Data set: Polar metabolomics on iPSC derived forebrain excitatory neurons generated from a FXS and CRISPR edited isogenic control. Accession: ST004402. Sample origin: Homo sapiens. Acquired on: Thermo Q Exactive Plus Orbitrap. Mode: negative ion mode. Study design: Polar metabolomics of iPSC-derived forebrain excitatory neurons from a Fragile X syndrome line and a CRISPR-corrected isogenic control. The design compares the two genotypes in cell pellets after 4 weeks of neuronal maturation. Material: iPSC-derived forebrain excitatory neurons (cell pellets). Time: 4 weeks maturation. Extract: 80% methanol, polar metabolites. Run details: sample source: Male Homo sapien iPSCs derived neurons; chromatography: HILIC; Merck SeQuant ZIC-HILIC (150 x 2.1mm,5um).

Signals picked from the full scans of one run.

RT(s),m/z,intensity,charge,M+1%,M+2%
455,335.902,3.4e4,-,-,-
456,258.921,2.4e5,-,-,-
456,127.025,1.7e5,-,-,-
456,220.048,1.6e5,1,17,-
456,253.086,1.6e5,1,5,-
456,293.055,1.4e5,1,7,31
456,311.045,1.2e5,1,8,39
456,178.071,1.1e5,-,-,-
456,211.931,1.1e5,-,-,-
456,311.912,1.1e5,-,-,-
456,110.975,9.0e4,-,-,-
456,239.003,8.5e4,-,-,-
456,212.928,6.2e4,-,-,-
456,406.903,5.7e4,1,19,-
456,283.977,5.3e4,-,-,-
456,184.822,4.9e4,-,-,-
456,112.922,4.0e4,-,-,-
456,277.931,3.5e4,-,-,-
456,224.020,1.0e5,-,-,-
456,281.980,8.0e4,-,-,-
457,336.899,1.6e5,1,17,9
457,140.871,1.4e5,-,-,-
457,287.912,1.3e5,1,9,-
457,293.936,5.9e4,-,-,-
457,270.899,5.7e4,-,-,-
457,144.866,5.6e4,-,-,-
457,154.927,5.5e4,-,-,-
457,295.932,5.0e4,-,-,-
457,286.048,4.7e4,-,-,-
457,275.963,4.5e4,-,-,-
457,378.152,3.9e4,-,-,-
457,207.088,3.8e4,-,-,-
457,274.094,3.2e4,-,-,-
458,259.985,1.3e5,1,9,86
458,234.921,1.1e5,-,-,-
458,268.902,1.0e5,-,-,-
458,418.112,3.9e4,-,-,-
459,295.097,1.5e5,1,7,-
459,230.104,1.1e5,-,-,-
459,251.107,9.9e4,1,9,-
459,270.798,9.8e4,-,-,-
459,117.020,9.4e4,-,-,-
459,157.036,7.9e4,-,-,-
459,281.107,7.7e4,-,-,-
459,219.052,7.2e4,-,-,-
459,201.089,7.2e4,-,-,-
459,200.806,7.0e4,-,-,-
459,212.057,6.1e4,-,-,-
459,157.907,6.0e4,-,-,-
459,149.035,5.9e4,-,-,-
459,187.073,5.8e4,-,-,-
459,146.862,5.5e4,-,-,-
459,149.054,4.3e4,-,-,-
459,290.906,4.2e4,-,-,-
459,234.099,4.0e4,-,-,-
459,217.058,3.8e4,-,-,-
459,226.084,3.5e4,-,-,-
459,238.084,3.3e4,-,-,-
459,312.899,3.3e4,-,-,-
459,233.924,1.5e5,-,-,-
460,174.946,1.7e5,-,-,-
460,284.049,1.6e5,-,-,-
460,363.023,1.3e5,-,-,-
460,154.915,1.2e5,-,-,-
460,204.036,1.1e5,-,-,-
460,150.886,8.1e4,-,-,-
460,257.925,7.3e4,-,-,-
460,289.909,6.2e4,-,-,-
460,137.046,6.0e4,-,-,-
460,198.808,4.9e4,-,-,-
460,348.888,4.2e4,-,-,-
460,362.027,3.9e4,-,-,-
460,176.858,3.9e4,-,-,-
460,364.889,1.6e5,1,20,65
462,310.902,2.2e5,1,21,-
462,207.068,2.2e5,-,-,-
462,132.945,1.7e5,-,-,-
462,192.889,1.5e5,-,-,-
462,154.946,1.3e5,-,-,-
462,252.942,8.7e4,-,-,-
462,155.910,8.4e4,-,-,-
462,368.077,7.7e4,-,-,-
462,177.859,5.9e4,-,-,-
462,220.101,5.4e4,-,-,-
462,294.111,3.8e4,-,-,-
462,173.957,3.4e4,-,-,-
462,442.867,3.2e4,1,24,61
462,370.869,1.3e5,1,31,19
463,107.037,5.5e4,-,-,-
463,218.068,4.9e4,-,-,-
463,259.095,4.0e4,-,-,-
463,221.067,3.7e4,-,-,-
463,221.049,3.5e4,-,-,-
463,430.836,3.7e4,1,32,22
465,292.892,1.8e5,-,-,-
465,346.891,9.9e4,-,-,-
465,174.860,5.6e4,-,-,-
465,247.061,3.8e4,-,-,-
465,108.901,3.4e4,-,-,-
467,286.880,1.1e5,-,-,-
467,288.877,7.5e4,-,-,-
467,112.984,5.6e4,-,-,-
467,293.891,4.0e4,-,-,-
467,228.866,3.6e4,-,-,-
469,102.018,1.9e5,-,-,-
469,135.944,1.4e5,-,-,-
469,112.998,1.1e5,-,-,-
469,180.859,9.3e4,-,-,-
469,180.077,4.8e4,-,-,-
469,167.057,4.7e4,-,-,-
469,156.029,4.3e4,-,-,-
469,225.054,4.1e4,-,-,-
469,164.082,3.9e4,-,-,-
469,70.945,3.8e4,-,-,-
469,243.065,3.3e4,-,-,-
470,148.863,2.7e5,-,-,-
470,196.064,1.4e5,-,-,-
470,130.929,1.0e5,-,-,-
470,379.115,6.2e4,-,-,-
470,137.939,5.4e4,-,-,-
470,345.080,4.5e4,-,-,-
472,168.831,2.6e5,-,-,-
472,190.892,2.0e5,-,-,-
472,176.056,1.9e5,-,-,-
472,248.054,1.7e5,-,-,-
472,197.957,1.2e5,-,-,-
472,187.097,1.1e5,-,-,-
472,152.883,9.3e4,-,-,-
472,134.942,8.6e4,-,-,-
472,110.925,8.0e4,-,-,-
472,346.879,7.6e4,1,26,44
472,112.922,5.2e4,-,-,-
472,262.784,5.1e4,-,-,-
472,264.781,4.6e4,-,-,-
472,104.034,3.5e4,-,-,-
472,266.804,7.0e4,-,-,-
473,209.934,1.8e5,-,-,-
473,88.003,1.4e5,-,-,-
473,268.801,1.4e5,-,-,-
473,129.038,1.2e5,-,-,-
473,169.051,1.1e5,-,-,-
473,105.018,9.6e4,-,-,-
473,232.084,8.9e4,-,-,-
473,175.996,8.8e4,-,-,-
473,326.065,7.5e4,1,9,34
473,231.099,7.2e4,-,-,-
473,220.083,6.7e4,-,-,-
473,282.034,6.5e4,-,-,-
473,178.858,6.3e4,-,-,-
473,231.088,5.2e4,-,-,-
473,239.068,5.1e4,-,-,-
473,227.069,5.1e4,-,-,-
473,234.930,5.1e4,-,-,-
473,128.899,5.1e4,-,-,-
473,254.939,4.9e4,-,-,-
473,257.079,4.8e4,-,-,-
473,270.111,4.8e4,-,-,-
473,280.096,4.4e4,-,-,-
473,344.110,4.0e4,-,-,-
473,331.072,3.6e4,-,-,-
473,272.795,3.5e4,-,-,-
473,279.100,3.4e4,-,-,-
473,86.939,3.3e4,-,-,-
473,283.030,1.9e5,-,-,-
473,227.951,1.1e5,-,-,-
473,229.948,5.4e4,-,-,-
473,249.917,4.7e4,-,-,-
475,290.088,2.5e5,-,-,-
475,152.871,2.4e5,-,-,-
475,87.007,2.1e5,-,-,-
475,134.864,1.8e5,-,-,-
475,319.007,1.5e5,1,14,50
475,135.029,1.4e5,-,-,-
475,245.924,1.3e5,-,-,-
475,116.034,1.3e5,-,-,-
475,158.081,1.3e5,-,-,-
475,247.920,1.2e5,-,-,-
475,146.045,1.0e5,-,-,-
475,361.008,8.9e4,1,12,-
475,136.862,8.8e4,-,-,-
475,300.002,6.1e4,-,-,-
475,222.024,5.2e4,-,-,-
475,174.040,5.1e4,-,-,-
475,355.011,4.5e4,-,-,-
475,295.056,1.8e5,1,15,-
475,238.128,8.6e4,-,-,-
475,368.992,5.6e4,-,-,-
475,428.947,3.3e4,-,-,-
476,170.832,2.7e5,-,-,-
476,162.838,2.7e5,-,-,-
476,275.054,2.6e5,1,11,33
476,160.841,2.5e5,-,-,-
476,192.066,2.2e5,-,-,-
476,328.169,2.2e5,1,21,31
476,168.835,1.7e5,-,-,-
476,154.868,1.7e5,-,-,-
476,169.833,1.3e5,-,-,-
476,172.829,1.3e5,-,-,-
476,210.945,1.2e5,-,-,-
476,311.033,8.3e4,-,-,-
476,221.053,7.6e4,-,-,-
476,228.993,6.4e4,-,-,-
476,163.039,6.3e4,-,-,-
476,191.019,6.3e4,-,-,-
476,163.024,6.0e4,-,-,-
476,353.014,5.3e4,-,-,-
476,221.154,4.7e4,-,-,-
476,223.050,4.6e4,-,-,-
476,173.008,4.6e4,-,-,-
476,318.011,4.3e4,-,-,-
476,260.980,4.3e4,-,-,-
476,239.077,4.2e4,-,-,-
476,265.148,4.1e4,-,-,-
476,111.008,4.0e4,-,-,-
476,221.067,3.2e4,-,-,-
476,369.121,8.3e4,1,13,-
478,195.810,2.7e5,-,-,-
478,136.891,1.6e5,-,-,-
478,119.034,1.2e5,-,-,-
478,197.093,8.3e4,-,-,-
478,417.180,6.9e4,1,31,40
478,94.971,5.4e4,-,-,-
478,154.927,5.4e4,-,-,-
478,250.916,5.0e4,-,-,-
478,329.153,4.6e4,-,-,-
478,245.078,3.7e4,-,-,-
478,313.030,3.3e4,-,-,-
478,295.007,3.9e4,-,-,-
479,118.045,1.8e5,-,-,-
479,199.804,1.6e5,-,-,-
479,226.996,1.5e5,-,-,-
479,205.072,1.3e5,-,-,-
479,329.006,1.1e5,-,-,-
479,94.003,1.0e5,-,-,-
479,331.002,9.6e4,-,-,-
479,254.078,8.1e4,-,-,-
479,132.019,8.0e4,-,-,-
479,297.053,7.4e4,-,-,-
479,218.104,5.8e4,-,-,-
479,118.090,5.6e4,-,-,-
479,190.062,5.0e4,-,-,-
479,79.029,4.8e4,-,-,-
479,215.056,4.8e4,-,-,-
479,332.000,4.8e4,-,-,-
479,187.073,4.6e4,-,-,-
479,172.070,4.5e4,-,-,-
479,233.968,4.5e4,-,-,-
479,122.071,4.4e4,-,-,-
479,370.988,4.2e4,-,-,-
479,170.081,4.2e4,-,-,-
479,219.088,3.9e4,-,-,-
479,201.801,3.8e4,-,-,-
479,160.070,3.8e4,-,-,-
479,180.066,3.5e4,-,-,-
479,293.010,8.3e4,-,-,-
480,178.006,2.5e5,-,-,-
480,330.003,9.8e4,-,-,-
480,253.915,8.2e4,-,-,-
480,135.030,7.8e4,-,-,-
480,140.071,7.5e4,-,-,-
480,143.070,7.4e4,-,-,-
480,137.046,7.4e4,-,-,-
480,135.970,6.8e4,-,-,-
480,99.007,6.4e4,-,-,-
480,251.918,6.1e4,-,-,-
480,143.053,5.6e4,-,-,-
480,126.055,5.5e4,-,-,-
480,201.089,4.6e4,-,-,-
480,436.096,4.4e4,-,-,-
480,125.023,3.6e4,-,-,-
482,131.090,1.2e5,-,-,-
482,119.047,1.2e5,-,-,-
482,245.095,9.3e4,-,-,-
482,255.913,5.1e4,-,-,-
482,139.006,5.1e4,-,-,-
482,295.025,3.4e4,-,-,-
482,115.050,3.3e4,-,-,-
482,305.104,5.3e4,-,-,-
482,452.074,3.7e4,-,-,-
483,317.050,7.7e4,-,-,-
483,259.079,6.6e4,-,-,-
483,293.029,5.8e4,-,-,-
483,119.946,5.3e4,-,-,-
483,151.039,4.1e4,-,-,-
483,103.039,3.6e4,-,-,-
484,394.115,4.9e4,1,14,-
484,295.097,4.5e4,-,-,-
485,306.100,2.2e5,-,-,-
485,300.130,1.3e5,-,-,-
485,238.010,7.1e4,-,-,-
485,400.132,6.7e4,1,13,-
485,378.137,4.8e4,-,-,-
485,412.088,4.5e4,-,-,-
485,158.030,4.4e4,-,-,-
485,207.081,4.1e4,-,-,-
486,203.028,2.5e5,-,-,-
486,118.046,1.2e5,-,-,-
486,158.043,1.1e5,-,-,-
486,292.017,9.8e4,-,-,-
486,281.073,7.2e4,1,8,-
486,135.030,6.2e4,-,-,-
486,174.008,4.9e4,-,-,-
486,292.073,4.3e4,-,-,-
486,300.120,4.2e4,-,-,-
486,200.053,3.5e4,-,-,-
486,460.168,5.1e4,-,-,-
488,129.018,1.3e5,-,-,-
488,271.091,1.1e5,1,5,-
488,146.965,7.4e4,-,-,-
488,103.998,7.4e4,-,-,-
488,176.082,5.3e4,-,-,-
488,147.030,5.3e4,-,-,-
488,412.143,4.2e4,-,-,-
488,329.139,3.8e4,-,-,-
489,375.154,4.4e4,-,-,-
489,390.149,3.3e4,1,13,-
489,158.126,3.3e4,-,-,-
490,299.118,2.2e5,-,-,-
490,318.096,1.9e5,1,11,-
490,106.980,5.2e4,-,-,-
490,211.097,5.1e4,-,-,-
490,341.150,4.3e4,-,-,-
490,293.085,4.2e4,-,-,-
490,281.151,4.0e4,-,-,-
491,310.115,2.4e5,-,-,-
492,256.096,1.5e5,1,7,-
492,197.021,1.0e5,-,-,-
492,242.080,1.0e5,-,-,-
492,368.109,8.5e4,-,-,-
492,307.114,7.0e4,-,-,-
492,188.020,6.7e4,-,-,-
492,215.039,6.4e4,-,-,-
492,167.107,4.3e4,-,-,-
492,98.035,4.3e4,-,-,-
492,149.035,4.1e4,-,-,-
492,283.114,2.1e5,1,12,-
492,239.140,1.4e5,-,-,-
492,387.165,7.9e4,1,10,-
492,283.103,3.4e4,-,-,-
493,117.074,9.4e4,-,-,-
493,117.020,8.9e4,-,-,-
493,310.126,7.0e4,-,-,-
493,158.071,6.8e4,-,-,-
493,156.066,5.9e4,-,-,-
493,158.054,5.3e4,-,-,-
493,349.162,4.1e4,-,-,-
493,147.055,3.9e4,-,-,-
493,185.154,3.8e4,-,-,-
493,212.065,3.5e4,-,-,-
493,100.003,3.2e4,-,-,-
495,366.109,1.7e5,-,-,-
495,242.052,1.1e5,-,-,-
495,182.046,5.4e4,-,-,-
495,154.946,5.4e4,-,-,-
495,190.017,4.3e4,-,-,-
495,197.083,3.3e4,-,-,-
496,71.012,1.8e5,-,-,-
496,286.102,1.4e5,1,14,-
496,172.957,1.4e5,-,-,-
496,421.066,1.0e5,-,-,-
496,138.981,9.6e4,-,-,-
496,172.051,5.8e4,-,-,-
496,90.932,4.2e4,-,-,-
496,117.045,4.0e4,-,-,-
496,162.959,3.9e4,-,-,-
496,190.062,3.7e4,-,-,-
498,146.054,7.8e4,-,-,-
498,159.030,6.4e4,-,-,-
498,170.046,5.0e4,-,-,-
498,135.019,4.7e4,-,-,-
498,137.046,4.6e4,-,-,-
498,239.040,3.7e4,-,-,-
499,94.040,4.7e4,-,-,-
499,167.057,4.6e4,-,-,-
499,201.089,4.2e4,-,-,-
499,111.008,3.3e4,-,-,-
499,187.073,3.2e4,-,-,-
499,239.065,3.7e4,-,-,-
501,346.056,1.3e5,1,14,-
501,203.020,8.5e4,-,-,-
501,154.086,5.7e4,-,-,-
501,125.023,4.9e4,-,-,-
501,322.113,1.3e5,-,-,-
501,231.099,3.8e4,-,-,-
502,115.029,4.7e4,-,-,-
502,180.077,4.6e4,-,-,-
502,196.054,3.4e4,-,-,-
502,329.087,3.2e4,-,-,-
502,335.095,1.1e5,1,10,-
503,176.056,9.6e4,-,-,-
503,155.035,7.3e4,-,-,-
503,182.963,6.1e4,-,-,-
503,218.067,5.8e4,-,-,-
503,118.004,5.8e4,-,-,-
503,110.043,5.4e4,-,-,-
503,177.041,5.1e4,-,-,-
503,173.008,4.0e4,-,-,-
503,433.072,3.8e4,-,-,-
503,168.014,3.5e4,-,-,-
503,141.066,3.2e4,-,-,-
